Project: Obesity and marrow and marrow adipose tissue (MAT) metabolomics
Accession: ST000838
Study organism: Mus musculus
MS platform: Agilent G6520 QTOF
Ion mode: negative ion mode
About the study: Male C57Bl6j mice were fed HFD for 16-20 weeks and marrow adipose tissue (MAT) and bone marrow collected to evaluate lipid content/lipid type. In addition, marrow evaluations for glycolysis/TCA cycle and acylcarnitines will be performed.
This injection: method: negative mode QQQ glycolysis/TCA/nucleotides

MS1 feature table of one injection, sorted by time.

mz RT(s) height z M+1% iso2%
261.060 1183 1.3e3 - - -
531.299 1183 1.2e3 - - -
195.034 1183 7.5e2 - - -
316.065 1184 1.1e3 - - -
471.261 1184 9.5e2 - - -
227.203 1184 7.8e2 - - -
446.246 1185 1.1e3 - - -
276.053 1185 8.7e2 - - -
317.098 1185 8.2e2 - - -
490.287 1186 1.6e3 - - -
447.271 1186 1.3e3 - - -
506.303 1186 8.5e2 - - -
485.266 1187 1.2e3 - - -
532.316 1187 1.1e3 - - -
329.926 1187 1.0e3 - - -
367.888 1189 1.1e3 - - -
729.360 1189 8.3e2 - - -
401.202 1189 7.5e2 - - -
514.292 1190 8.1e2 - - -
209.066 1191 1.0e3 - - -
543.290 1191 8.1e2 - - -
446.238 1192 1.5e3 - - -
326.027 1192 1.0e3 - - -
281.248 1192 8.0e2 - - -
356.997 1192 7.7e2 - - -
261.062 1193 9.5e2 - - -
546.317 1194 1.1e3 - - -
474.262 1194 1.0e3 - - -
544.305 1194 8.8e2 - - -
460.236 1194 7.9e2 - - -
249.116 1195 1.1e3 - - -
276.933 1196 1.7e3 - - -
331.100 1196 1.1e3 - - -
621.331 1196 7.9e2 - - -
516.295 1197 9.3e2 - - -
332.136 1197 8.5e2 - - -
260.923 1198 1.2e3 - - -
435.286 1199 1.2e3 - - -
516.285 1199 1.1e3 - - -
581.369 1199 8.6e2 - - -
398.866 1200 9.1e2 - - -
164.837 1200 8.8e2 - - -
403.188 1200 7.9e2 - - -
605.344 1200 7.8e2 - - -
506.299 1200 7.8e2 - - -
477.269 1201 1.3e3 - - -
439.878 1201 8.0e2 - - -
419.215 1202 1.3e3 - - -
347.091 1202 1.2e3 - - -
445.250 1202 1.1e3 - - -
404.995 1202 8.0e2 - - -
418.235 1203 1.3e3 - - -
519.281 1203 8.7e2 - - -
491.271 1204 1.4e3 - - -
248.045 1204 1.0e3 - - -
408.284 1204 9.4e2 - - -
617.349 1204 7.9e2 - - -
329.092 1205 9.4e2 - - -
276.049 1205 8.7e2 - - -
331.103 1206 9.6e2 - - -
605.347 1206 8.4e2 - - -
291.098 1206 8.4e2 - - -
261.058 1207 1.3e3 - - -
475.280 1207 1.0e3 - - -
474.256 1207 8.8e2 - - -
490.284 1208 1.7e3 - - -
473.273 1208 1.7e3 - - -
348.880 1208 1.3e3 - - -
502.270 1208 1.3e3 - - -
420.228 1208 8.3e2 - - -
579.331 1209 1.0e3 - - -
304.065 1209 9.5e2 - - -
338.901 1210 1.7e3 - - -
673.344 1210 1.1e3 1 39 44
389.126 1210 9.1e2 - - -
531.308 1211 1.1e3 - - -
514.292 1211 9.3e2 - - -
212.932 1212 1.2e3 - - -
326.022 1212 1.0e3 - - -
464.271 1212 9.8e2 - - -
288.070 1212 8.8e2 - - -
371.870 1212 8.7e2 - - -
474.263 1212 8.5e2 - - -
156.946 1213 1.2e3 - - -
331.105 1213 1.1e3 - - -
329.094 1213 9.6e2 - - -
506.295 1213 7.8e2 - - -
516.289 1214 8.3e2 - - -
253.016 1216 1.1e3 - - -
531.301 1216 9.7e2 - - -
532.323 1217 1.1e3 1 45 -
581.360 1217 9.3e2 - - -
248.046 1218 1.0e3 - - -
221.844 1218 8.8e2 - - -
544.299 1218 7.8e2 - - -
192.023 1219 1.7e3 - - -
199.045 1219 1.6e3 - - -
179.031 1219 1.3e3 - - -
418.235 1219 1.1e3 - - -
456.970 1219 1.1e3 - - -
431.114 1219 8.5e2 - - -
332.143 1219 7.8e2 - - -
134.037 1220 1.5e3 - - -
294.000 1220 8.1e2 - - -
418.230 1221 1.3e3 - - -
408.283 1221 1.2e3 - - -
416.107 1221 1.0e3 - - -
411.082 1221 9.2e2 - - -
152.048 1221 8.0e2 - - -
303.016 1221 7.6e2 - - -
475.286 1222 8.3e2 - - -
490.287 1223 1.5e3 - - -
531.307 1224 9.4e2 - - -
219.849 1225 9.6e2 - - -
293.893 1226 1.5e3 - - -
211.935 1226 1.3e3 - - -
500.270 1226 7.8e2 - - -
198.961 1227 1.2e3 - - -
152.987 1227 1.1e3 - - -
348.880 1227 1.0e3 - - -
532.316 1228 1.1e3 - - -
727.367 1228 8.0e2 1 49 -
329.027 1228 8.0e2 - - -
388.136 1229 1.1e3 - - -
230.918 1229 9.9e2 - - -
356.997 1231 8.0e2 - - -
289.097 1231 8.0e2 - - -
663.353 1231 7.7e2 - - -
506.301 1232 8.2e2 - - -
331.106 1232 8.0e2 - - -
287.062 1232 8.0e2 - - -
476.329 1233 9.8e2 - - -
439.878 1233 8.4e2 - - -
119.016 1234 1.5e3 - - -
673.347 1234 1.1e3 1 41 53
261.060 1235 1.0e3 - - -
474.256 1235 9.8e2 - - -
367.890 1235 9.6e2 - - -
326.026 1235 9.0e2 - - -
516.293 1235 8.3e2 - - -
196.985 1235 8.0e2 - - -
315.906 1235 7.9e2 - - -
500.275 1235 7.7e2 - - -
517.283 1237 1.5e3 - - -
177.042 1237 8.4e2 - - -
516.286 1238 8.4e2 - - -
341.035 1239 1.0e3 - - -
395.869 1240 1.1e3 - - -
445.249 1240 1.1e3 - - -
506.293 1240 8.4e2 - - -
347.093 1241 1.0e3 - - -
352.861 1242 1.3e3 - - -
347.090 1242 1.2e3 - - -
420.227 1242 1.0e3 - - -
389.120 1242 8.9e2 - - -
472.251 1243 1.6e3 - - -
446.242 1243 1.4e3 - - -
259.819 1243 9.7e2 - - -
157.123 1243 8.3e2 - - -
546.321 1245 9.6e2 - - -
474.266 1245 8.7e2 - - -
194.934 1245 8.1e2 - - -
255.824 1246 1.7e3 - - -
699.356 1246 1.0e3 - - -
532.320 1247 1.3e3 - - -
475.277 1247 1.0e3 - - -
404.996 1248 8.3e2 - - -
177.038 1248 7.8e2 - - -
329.926 1249 1.1e3 - - -
637.347 1249 1.1e3 - - -
581.359 1249 9.9e2 - - -
291.097 1249 8.5e2 - - -
543.291 1249 7.7e2 - - -
504.298 1250 1.7e3 - - -
119.015 1250 1.6e3 - - -
253.017 1250 1.1e3 - - -
398.865 1250 1.0e3 - - -
485.266 1250 9.8e2 - - -
248.046 1251 1.1e3 - - -
214.916 1251 9.5e2 - - -
544.305 1251 7.6e2 - - -
435.285 1252 1.0e3 - - -
474.258 1252 9.2e2 - - -
388.135 1253 1.1e3 - - -
196.991 1253 9.0e2 - - -
464.271 1254 1.1e3 - - -
531.300 1255 1.3e3 - - -
352.858 1255 1.0e3 - - -
673.339 1255 9.7e2 - - -
419.215 1256 1.0e3 - - -
475.289 1256 9.1e2 - - -
389.125 1257 1.0e3 - - -
458.224 1257 9.8e2 - - -
546.317 1257 9.3e2 - - -
473.272 1258 1.7e3 - - -
477.268 1258 1.2e3 - - -
348.878 1258 1.2e3 - - -
329.095 1258 1.1e3 - - -
331.100 1258 1.0e3 - - -
519.286 1258 8.6e2 - - -
331.922 1259 1.2e3 - - -
209.066 1259 1.1e3 - - -
439.878 1259 8.3e2 - - -
329.095 1260 1.1e3 - - -
445.243 1260 1.1e3 - - -
516.295 1260 8.3e2 - - -
397.868 1261 1.4e3 - - -
249.115 1261 7.8e2 - - -
212.931 1262 1.2e3 - - -
502.273 1262 9.9e2 - - -
532.314 1262 9.4e2 - - -
276.051 1262 9.1e2 - - -
326.024 1263 1.1e3 - - -
491.266 1264 1.1e3 - - -
316.066 1264 9.4e2 - - -
304.067 1264 8.6e2 - - -
211.934 1265 1.6e3 - - -
331.103 1265 1.0e3 - - -
514.295 1265 7.9e2 - - -
474.845 1266 1.4e3 - - -
499.282 1266 1.1e3 - - -
270.900 1266 9.0e2 - - -
474.257 1267 9.3e2 - - -
476.310 1267 8.1e2 - - -
395.871 1268 1.1e3 - - -
485.269 1268 1.0e3 - - -
174.060 1268 7.7e2 - - -
402.998 1269 1.3e3 - - -
276.050 1269 8.8e2 - - -
329.926 1270 1.2e3 - - -
531.300 1270 1.0e3 - - -
347.090 1271 1.0e3 - - -
460.236 1272 9.7e2 - - -
249.977 1272 8.9e2 - - -
544.306 1272 8.5e2 - - -
285.050 1272 7.6e2 - - -
212.933 1273 1.2e3 - - -
477.271 1273 1.2e3 - - -
444.866 1273 9.2e2 - - -
233.062 1274 1.1e3 - - -
173.077 1274 9.2e2 - - -
435.292 1274 8.3e2 - - -
177.045 1274 7.8e2 - - -
486.257 1275 1.4e3 - - -
502.271 1276 1.1e3 - - -
352.861 1276 1.1e3 - - -
289.097 1276 7.8e2 - - -
248.048 1277 1.0e3 - - -
531.309 1278 1.2e3 - - -
663.354 1278 8.8e2 - - -
420.229 1279 7.8e2 - - -
515.289 1280 1.4e3 1 51 -
253.022 1280 1.1e3 - - -
727.363 1280 1.0e3 - - -
474.262 1280 9.5e2 - - -
459.308 1280 7.9e2 - - -
248.044 1281 1.0e3 - - -
214.917 1281 9.7e2 - - -
352.858 1282 1.1e3 - - -
250.983 1284 1.4e3 - - -
673.343 1284 9.4e2 - - -
348.879 1285 1.1e3 - - -
299.822 1285 1.0e3 - - -
248.050 1285 8.4e2 - - -
446.245 1286 1.1e3 - - -
119.016 1289 1.4e3 - - -
219.847 1289 1.0e3 - - -
368.887 1289 7.8e2 - - -
255.824 1290 1.3e3 - - -
491.273 1290 1.2e3 - - -
527.281 1290 9.5e2 - - -
194.939 1290 9.1e2 - - -
434.302 1291 1.3e3 - - -
294.888 1291 1.1e3 - - -
261.059 1291 1.1e3 - - -
260.921 1292 1.6e3 - - -
235.925 1292 9.0e2 - - -
418.232 1293 1.3e3 - - -
472.253 1293 1.2e3 - - -
253.019 1293 1.1e3 - - -
460.245 1293 1.0e3 - - -
249.980 1293 8.2e2 - - -
317.097 1295 7.6e2 - - -
419.218 1297 1.0e3 - - -
276.053 1297 8.9e2 - - -
168.991 1298 8.6e2 - - -
531.308 1298 8.1e2 - - -
671.337 1299 1.4e3 - - -
491.270 1299 1.2e3 - - -
208.073 1301 9.8e2 - - -
291.099 1302 8.3e2 - - -
447.271 1304 9.9e2 - - -
346.882 1305 1.4e3 - - -
434.298 1305 1.3e3 - - -
250.981 1305 1.2e3 - - -
415.179 1306 8.1e2 - - -
233.062 1307 9.8e2 - - -
458.227 1307 9.6e2 - - -
253.019 1309 1.2e3 - - -
209.065 1310 9.8e2 - - -
275.108 1310 8.8e2 - - -
474.263 1311 8.8e2 - - -
435.287 1312 9.0e2 - - -
516.293 1312 7.9e2 - - -
395.871 1313 1.1e3 - - -
477.270 1313 1.1e3 - - -
366.988 1313 8.0e2 - - -
248.047 1314 1.1e3 - - -
506.299 1314 7.9e2 - - -
460.243 1315 8.8e2 - - -
445.250 1315 8.3e2 - - -
432.270 1317 7.6e2 - - -
177.042 1318 9.1e2 - - -
250.983 1319 9.8e2 - - -
435.289 1319 8.8e2 - - -
446.242 1320 1.3e3 - - -
233.062 1320 1.1e3 - - -
499.282 1320 1.0e3 - - -
447.273 1321 1.1e3 - - -
249.978 1321 8.9e2 - - -
119.016 1323 1.4e3 - - -
532.318 1323 1.1e3 - - -
546.320 1324 8.6e2 - - -
418.232 1325 1.1e3 - - -
289.100 1325 8.4e2 - - -
419.216 1326 9.4e2 - - -
434.300 1328 1.2e3 - - -
517.277 1328 1.1e3 - - -
502.268 1330 1.0e3 - - -
250.983 1331 1.2e3 - - -
531.304 1331 9.6e2 - - -
304.065 1332 8.1e2 - - -
233.061 1334 1.0e3 - - -
291.096 1334 9.6e2 - - -
275.224 1334 7.6e2 - - -
214.917 1335 8.2e2 - - -
637.344 1336 7.8e2 - - -
661.374 1337 9.1e2 - - -
249.977 1337 8.2e2 - - -
490.288 1339 1.4e3 - - -
270.900 1339 8.0e2 - - -
546.317 1339 7.9e2 - - -
472.255 1340 9.0e2 - - -
506.299 1340 8.9e2 - - -
475.288 1340 8.3e2 - - -
395.871 1341 1.2e3 - - -
197.041 1342 1.1e3 - - -
532.322 1342 9.9e2 - - -
329.928 1342 8.7e2 - - -
637.355 1342 7.8e2 - - -
464.273 1343 9.8e2 - - -
671.332 1343 9.7e2 - - -
418.231 1345 1.2e3 - - -
699.357 1345 8.8e2 - - -
250.980 1346 1.0e3 - - -
445.247 1346 8.4e2 - - -
233.061 1348 1.1e3 - - -
472.250 1348 1.1e3 - - -
502.269 1348 1.0e3 - - -
253.017 1348 9.7e2 - - -
367.890 1348 9.3e2 - - -
531.312 1348 9.2e2 - - -
491.271 1349 1.1e3 - - -
416.271 1349 9.8e2 - - -
331.103 1349 7.7e2 - - -
419.213 1350 8.5e2 - - -
389.125 1350 7.6e2 - - -
352.860 1354 1.3e3 - - -
177.041 1354 1.0e3 - - -
460.238 1354 9.0e2 - - -
490.282 1355 1.4e3 - - -
446.246 1355 9.6e2 - - -
326.022 1355 8.3e2 - - -
288.067 1355 7.8e2 - - -
270.921 1356 8.1e2 - - -
397.870 1357 1.3e3 - - -
464.269 1357 9.0e2 - - -
419.220 1357 8.5e2 - - -
348.880 1357 7.8e2 - - -
261.060 1359 9.3e2 - - -
697.355 1359 8.7e2 - - -
119.018 1360 1.3e3 - - -
446.240 1360 9.5e2 - - -
173.077 1360 9.0e2 - - -
339.036 1361 1.6e3 - - -
211.932 1361 1.6e3 - - -
257.822 1361 1.2e3 - - -
490.288 1363 1.3e3 - - -
270.900 1363 8.1e2 - - -
637.350 1363 8.0e2 - - -
435.288 1364 9.6e2 - - -
447.272 1364 9.0e2 - - -
208.072 1364 8.3e2 - - -
315.907 1364 8.2e2 - - -
673.342 1364 7.6e2 - - -
637.342 1365 8.4e2 1 45 -
530.321 1366 1.7e3 - - -
477.265 1366 1.2e3 - - -
275.221 1366 8.7e2 - - -
275.107 1366 7.9e2 - - -
